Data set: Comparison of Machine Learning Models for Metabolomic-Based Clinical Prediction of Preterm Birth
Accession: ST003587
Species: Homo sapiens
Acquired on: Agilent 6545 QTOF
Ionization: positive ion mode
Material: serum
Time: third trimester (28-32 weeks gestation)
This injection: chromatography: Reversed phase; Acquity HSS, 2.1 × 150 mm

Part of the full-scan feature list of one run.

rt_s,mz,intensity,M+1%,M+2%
639,927.620,8.2e2,50,-
639,300.090,5.4e2,-,-
639,178.581,3.9e3,20,-
639,421.232,3.0e3,16,-
639,296.153,9.5e2,40,-
639,473.830,6.0e2,-,-
639,395.240,5.8e2,-,-
639,262.144,3.1e3,16,-
639,399.249,1.2e3,-,-
639,161.096,1.1e3,-,-
639,299.161,8.7e2,-,-
640,199.093,2.4e3,34,-
640,464.313,1.5e3,-,-
642,283.224,1.1e3,-,-
642,568.891,6.4e2,-,-
642,693.474,3.9e3,30,-
642,327.250,8.2e2,-,-
644,570.867,2.8e3,12,-
644,567.887,2.7e3,60,-
644,571.368,9.5e2,-,-
644,687.438,9.3e2,82,-
644,371.275,7.7e2,-,-
644,684.960,7.2e2,76,-
644,883.594,1.1e3,44,-
644,688.519,9.0e2,36,-
644,503.354,8.0e2,-,-
645,559.373,5.3e2,77,-
645,331.187,7.1e2,-,-
645,442.301,6.3e2,-,-
645,465.956,6.3e2,-,-
645,450.814,2.8e3,-,-
646,397.197,6.2e2,-,-
646,421.255,6.0e2,-,-
646,69.994,2.1e3,-,-
647,451.316,1.4e3,-,-
647,466.290,5.3e2,-,-
647,335.125,1.4e3,-,-
647,549.356,1.0e3,-,-
648,545.367,6.6e2,-,-
648,567.349,3.0e3,28,-
648,367.187,1.1e3,24,-
649,665.927,1.1e3,-,-
649,662.947,1.0e3,-,-
649,537.360,5.8e2,60,-
650,546.376,1.8e3,41,-
651,409.198,2.9e3,21,-
651,665.425,1.5e3,30,-
651,663.449,6.9e2,-,-
651,545.875,2.9e3,-,-
652,438.287,1.3e3,51,-
652,508.375,1.1e3,31,-
652,514.654,5.2e2,-,-
652,650.451,7.2e2,-,-
652,853.583,5.4e2,-,-
653,643.914,1.2e3,-,-
653,431.279,3.8e3,17,-
653,428.801,1.6e3,54,-
654,314.305,1.5e3,27,-
654,431.781,1.5e3,-,-
654,269.247,1.4e3,-,-
654,649.448,2.2e3,-,-
654,641.436,8.2e2,49,-
654,840.571,6.5e2,-,-
655,643.412,1.8e3,29,-
655,695.396,1.6e3,30,-
655,518.367,1.2e3,-,-
655,490.336,8.5e2,-,-
655,465.245,6.9e2,-,-
655,644.492,6.5e2,-,-
655,339.157,1.0e3,-,-
655,839.568,1.7e3,-,-
656,640.934,1.2e3,-,-
656,579.291,2.7e3,31,-
656,515.347,6.1e2,-,-
657,324.216,2.6e3,-,-
657,409.198,3.1e3,24,-
658,523.861,2.8e3,59,-
658,526.841,2.4e3,42,-
658,411.092,1.1e3,37,-
660,618.921,1.3e3,70,-
661,354.263,2.6e3,22,-
661,621.399,2.3e3,66,-
661,253.143,1.9e3,-,-
661,309.205,5.3e2,-,-
661,380.190,1.6e3,-,-
661,795.542,1.7e3,38,-
662,340.393,5.6e2,-,-
662,406.789,5.3e2,-,-
662,355.244,9.5e2,-,-
663,409.266,2.0e3,49,-
663,716.459,5.3e2,-,-
664,493.335,5.3e2,62,-
664,502.350,1.4e3,-,-
665,504.828,2.4e3,-,-
665,501.849,2.5e3,-,-
666,605.422,1.0e3,-,-
666,600.389,7.3e2,-,-
666,485.303,5.4e2,-,-
667,283.224,3.4e3,15,-
668,596.908,1.6e3,68,-
668,694.948,5.3e2,-,-
668,599.386,2.7e3,60,-
669,691.968,5.2e2,-,-
671,480.337,9.6e2,-,-
672,694.446,6.6e2,-,-
672,746.560,6.0e2,-,-
673,361.177,2.3e3,23,-
673,352.245,5.7e2,-,-
673,387.252,5.5e2,-,-
673,479.835,2.1e3,-,-
673,581.365,2.0e3,-,-
673,751.516,1.6e3,37,-
674,577.875,1.6e3,37,-
674,482.815,1.8e3,34,-
674,575.397,1.1e3,38,-
675,366.206,9.0e2,-,-
675,574.895,1.6e3,26,-
675,672.433,9.6e2,71,-
676,577.373,2.8e3,-,-
676,349.177,1.3e3,27,-
677,669.955,7.4e2,-,-
678,581.328,1.2e3,-,-
678,391.187,9.6e2,-,-
678,670.457,5.3e2,-,-
678,439.188,2.1e3,25,33
678,581.364,2.0e3,29,-
678,211.112,1.1e3,-,-
678,385.168,9.9e2,-,-
678,507.328,6.5e2,-,-
679,753.438,2.9e3,38,-
679,595.343,1.5e3,29,-
679,504.350,1.1e3,-,-
679,190.599,5.7e2,-,-
680,532.383,2.3e3,27,-
680,409.256,8.6e2,-,-
680,897.609,5.9e2,-,-
680,648.444,5.3e2,-,-
680,463.302,6.4e2,-,-
680,419.276,6.3e2,-,-
681,467.809,6.0e2,-,-
681,375.249,5.5e2,-,-
681,460.802,1.2e3,-,-
681,555.360,2.5e3,24,-
681,458.324,6.5e2,-,-
682,460.300,2.4e3,-,-
682,552.882,1.6e3,62,-
682,555.862,1.4e3,42,-
683,457.822,1.2e3,-,-
683,467.307,1.2e3,-,-
683,650.420,1.1e3,-,-
683,707.490,9.8e2,38,-
685,271.166,5.8e2,-,-
685,361.177,1.7e3,23,-
685,650.922,7.8e2,-,-
686,649.448,8.1e2,-,-
686,533.347,1.5e3,-,-
686,313.213,1.1e3,-,-
686,600.466,6.3e2,-,-
687,647.942,7.4e2,-,-
687,502.336,5.5e2,-,-
687,305.246,8.9e2,-,-
687,474.305,6.8e2,-,-
688,479.261,2.6e3,25,-
688,350.304,6.8e2,-,-
688,681.380,1.2e3,32,-
688,746.502,5.7e2,-,-
688,718.472,3.3e3,31,-
688,143.959,1.0e3,-,-
688,605.422,9.0e2,41,-
688,481.349,7.1e2,-,-
688,505.349,6.4e2,-,-
688,745.409,1.4e3,31,-
688,561.397,1.2e3,29,-
689,524.370,8.2e2,34,-
689,100.956,5.6e2,-,-
689,485.323,5.6e2,-,-
689,321.239,1.9e3,27,-
689,487.338,7.7e2,-,-
689,853.584,7.7e2,45,-
689,489.354,6.4e2,-,-
690,435.271,1.2e3,25,-
690,556.441,5.5e2,-,-
690,325.213,3.0e3,20,-
690,753.437,1.1e3,39,-
691,303.231,2.0e3,16,-
691,517.370,9.8e2,33,-
691,767.453,1.1e3,33,-
691,348.288,6.4e2,-,-
691,595.380,1.9e3,29,-
692,233.190,3.2e3,14,-
693,473.343,9.6e2,29,-
693,625.929,7.7e2,67,-
693,530.869,1.1e3,81,-
693,533.848,1.0e3,35,-
693,275.240,5.3e2,-,-
693,438.788,5.3e2,-,-
694,628.407,9.2e2,68,-
694,429.317,8.4e2,-,-
695,438.287,1.0e3,-,-
696,513.506,7.0e2,-,-
